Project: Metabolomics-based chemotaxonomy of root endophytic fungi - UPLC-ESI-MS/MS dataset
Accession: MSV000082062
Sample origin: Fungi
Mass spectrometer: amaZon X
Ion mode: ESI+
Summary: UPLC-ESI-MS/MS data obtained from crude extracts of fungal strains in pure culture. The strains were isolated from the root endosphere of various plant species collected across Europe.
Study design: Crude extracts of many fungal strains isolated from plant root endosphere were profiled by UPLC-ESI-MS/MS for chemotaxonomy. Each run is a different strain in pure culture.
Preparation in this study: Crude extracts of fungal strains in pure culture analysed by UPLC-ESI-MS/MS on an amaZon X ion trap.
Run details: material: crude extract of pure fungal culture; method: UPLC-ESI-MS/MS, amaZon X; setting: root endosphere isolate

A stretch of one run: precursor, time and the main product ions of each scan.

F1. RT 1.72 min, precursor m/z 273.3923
# large (over 40%)
144.069
# medium (10 to 40%)
256.100 255.086 145.077 143.006
# small (up to 10%)
257.147 253.916 246.047 245.066 228.004 227.118 193.022 154.991

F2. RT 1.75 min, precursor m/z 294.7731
# large (over 40%)
277.083 276.037 275.051 168.981 137.056 125.098
# medium (10 to 40%)
277.217 276.741 262.270 258.943 258.021 239.185 229.139 181.112 166.990 157.027 131.049 107.134

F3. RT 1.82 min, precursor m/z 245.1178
# large (over 40%)
186.142 120.105
# medium (10 to 40%)
227.081 226.177 217.137 216.963 215.105 201.116 135.092 124.866
# small (up to 10%)
225.986 216.053 209.123 196.804 173.017 159.150 157.146 121.145

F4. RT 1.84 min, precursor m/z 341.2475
# large (over 40%)
323.198 322.174 285.243 137.053 109.131
# medium (10 to 40%)
327.760 324.169 322.970 311.084 306.084 282.275 280.221 279.971 265.252 227.053 218.778 130.084 125.080

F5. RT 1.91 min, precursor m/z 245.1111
# large (over 40%)
217.056 215.082 186.210 120.069
# medium (10 to 40%)
228.135 227.089 225.850 225.077 209.091 203.085 200.116 199.093 161.088 150.990 144.072
# small (up to 10%)
169.022 159.148 154.053

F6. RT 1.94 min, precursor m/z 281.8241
# large (over 40%)
265.283 247.177 180.020
# medium (10 to 40%)
263.180 182.132 153.009 149.137
# small (up to 10%)
249.134 245.125 225.082 191.123 184.189 181.062 165.188 163.151 135.129 125.085 107.106

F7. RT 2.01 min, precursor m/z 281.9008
# large (over 40%)
247.220 180.034
# medium (10 to 40%)
265.230 263.202 182.089 181.039 153.088 149.057
# small (up to 10%)
262.101 248.128 184.034 165.064 163.157 148.041 139.132 137.032 135.129 125.044

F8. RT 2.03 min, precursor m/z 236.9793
# large (over 40%)
219.197 218.983 218.032 217.049 206.938 203.090 193.077 191.044 189.074 184.994 174.901 159.206 159.024 146.116
# medium (10 to 40%)
215.058 178.176 160.959 148.022

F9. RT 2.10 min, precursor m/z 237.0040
# large (over 40%)
219.062 217.086 208.115 192.991 191.190
# medium (10 to 40%)
207.149 204.959 195.897 193.960 188.981 187.147 185.099 175.039 173.053 167.127 161.026 149.154 137.084

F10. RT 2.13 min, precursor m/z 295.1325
# large (over 40%)
277.121 274.978
# medium (10 to 40%)
276.151 275.172 256.994 249.038 247.000 241.959 235.243 231.053 220.022 217.122 205.116 193.143 168.983 159.085 149.176 137.055

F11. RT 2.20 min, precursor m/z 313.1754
# large (over 40%)
294.343 294.028 293.123 276.049 257.137 237.123 171.201 147.106 137.081 122.997
# medium (10 to 40%)
295.093 284.920 256.160 253.988 195.022 191.148 145.021 133.073

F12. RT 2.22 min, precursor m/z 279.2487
# large (over 40%)
180.039
# medium (10 to 40%)
264.028 261.158 243.155 208.090 182.053 171.068 167.037 156.995
# small (up to 10%)
260.054 244.095 241.176 192.992 189.116 158.035 152.989 124.062 121.090
